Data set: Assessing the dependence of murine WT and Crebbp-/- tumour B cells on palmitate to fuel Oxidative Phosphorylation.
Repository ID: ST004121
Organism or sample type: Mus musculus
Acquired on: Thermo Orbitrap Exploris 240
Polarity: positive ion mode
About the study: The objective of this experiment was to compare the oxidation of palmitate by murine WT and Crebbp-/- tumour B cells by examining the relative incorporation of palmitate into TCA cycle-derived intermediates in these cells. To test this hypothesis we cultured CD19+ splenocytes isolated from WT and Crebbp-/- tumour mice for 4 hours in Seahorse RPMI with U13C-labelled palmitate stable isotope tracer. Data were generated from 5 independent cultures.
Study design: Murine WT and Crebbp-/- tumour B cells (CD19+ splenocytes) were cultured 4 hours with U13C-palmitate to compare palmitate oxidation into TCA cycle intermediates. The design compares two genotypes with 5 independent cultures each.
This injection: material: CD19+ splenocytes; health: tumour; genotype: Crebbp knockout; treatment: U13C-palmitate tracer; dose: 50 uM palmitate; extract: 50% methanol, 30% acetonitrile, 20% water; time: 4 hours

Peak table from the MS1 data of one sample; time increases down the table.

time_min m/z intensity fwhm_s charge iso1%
15.18 884.795 1.1e6 12 - -
15.18 614.811 1.1e6 10 - -
15.18 822.795 1.0e6 10 - -
15.18 636.794 7.5e5 10 1 9
15.18 769.812 6.5e5 11 - -
15.18 314.903 6.3e5 11 - -
15.18 758.821 6.1e5 11 1 14
15.18 674.839 5.4e5 10 - -
15.18 442.901 5.2e5 10 - -
15.18 853.795 4.5e5 15 - -
15.18 780.803 3.2e5 18 1 14
15.18 720.776 3.2e5 10 - -
15.18 804.758 3.1e5 9 - -
15.18 705.839 2.7e5 10 - -
15.18 707.812 2.5e5 13 - -
15.18 581.838 2.2e5 7 - -
15.18 749.803 2.1e5 7 - -
15.18 166.975 1.8e5 17 - -
15.18 833.786 1.6e5 16 - -
15.18 843.305 1.6e5 14 2 73
15.18 759.323 1.3e5 15 2 64
15.18 675.341 1.3e5 10 - -
15.18 718.803 1.2e5 17 - -
15.18 203.085 1.1e5 44 - -
15.18 72.759 1.0e5 7 - -
15.18 826.740 9.4e4 13 - -
15.18 896.287 9.0e4 9 - -
15.18 645.812 8.2e4 15 - -
15.18 292.921 8.0e4 9 - -
15.18 603.820 7.2e4 11 - -
15.18 633.350 6.8e4 9 - -
15.18 317.916 6.1e4 9 - -
15.18 86.537 5.4e4 10 - -
15.19 811.804 5.9e5 14 1 18
15.19 212.033 5.9e5 13 - -
15.19 760.794 5.6e5 9 1 13
15.19 592.805 5.1e5 10 - -
15.19 842.804 5.1e5 12 - -
15.19 727.821 5.0e5 11 - -
15.19 782.776 3.9e5 11 - -
15.19 601.848 3.8e5 8 1 10
15.19 663.848 3.0e5 9 - -
15.19 831.813 2.5e5 10 - -
15.19 590.857 2.4e5 7 - -
15.19 791.794 1.7e5 19 - -
15.19 728.324 1.6e5 5 - -
15.19 70.317 1.5e5 10 - -
15.19 234.928 1.4e5 13 - -
15.19 771.785 1.1e5 6 - -
15.19 252.025 9.5e4 10 - -
15.19 748.332 8.6e4 8 - -
15.19 234.930 8.6e4 12 - -
15.19 292.876 8.1e4 9 - -
15.19 250.949 8.0e4 8 - -
15.19 709.785 7.8e4 10 - -
15.19 886.768 7.5e4 17 - -
15.19 739.314 7.4e4 9 - -
15.19 605.793 7.0e4 6 - -
15.19 541.820 6.7e4 9 - -
15.19 666.323 6.7e4 12 - -
15.19 870.703 6.4e4 11 - -
15.19 82.090 6.3e4 8 - -
15.19 832.315 6.0e4 12 - -
15.19 750.305 5.6e4 15 - -
15.19 552.825 5.2e4 13 - -
15.21 168.941 1.9e5 6 - -
15.21 695.852 1.5e5 10 - -
15.21 226.994 1.0e5 9 - -
15.21 464.858 8.7e4 8 - -
15.21 128.944 8.5e4 8 - -
15.21 644.341 8.4e4 7 2 55
15.21 234.932 8.1e4 7 - -
15.21 729.794 7.5e4 10 - -
15.21 175.133 7.1e4 11 - -
15.21 740.785 6.5e4 15 - -
15.21 215.158 6.4e4 7 - -
15.21 667.794 6.3e4 9 - -
15.21 824.768 6.1e4 9 - -
15.21 234.868 5.9e4 14 - -
15.21 716.809 5.5e4 11 - -
15.22 203.081 3.1e5 149 - -
15.22 161.107 2.7e5 136 - -
15.22 895.786 2.3e5 15 - -
15.22 128.934 1.1e5 13 - -
15.22 686.332 1.1e5 9 - -
15.22 699.797 9.9e4 10 - -
15.22 854.797 9.9e4 13 - -
15.22 615.814 9.5e4 9 - -
15.22 855.768 7.5e4 11 - -
15.22 656.803 6.2e4 14 - -
15.22 254.933 6.1e4 11 - -
15.22 136.087 5.1e4 16 - -
15.24 101.079 4.4e5 65 - -
15.24 168.939 8.6e4 12 - -
15.24 168.954 5.2e4 9 - -
15.25 168.951 1.4e5 6 - -
15.25 813.777 6.6e4 20 - -
15.27 212.088 7.3e4 10 - -
15.36 693.817 6.2e4 6 - -
15.36 830.782 5.7e4 6 - -
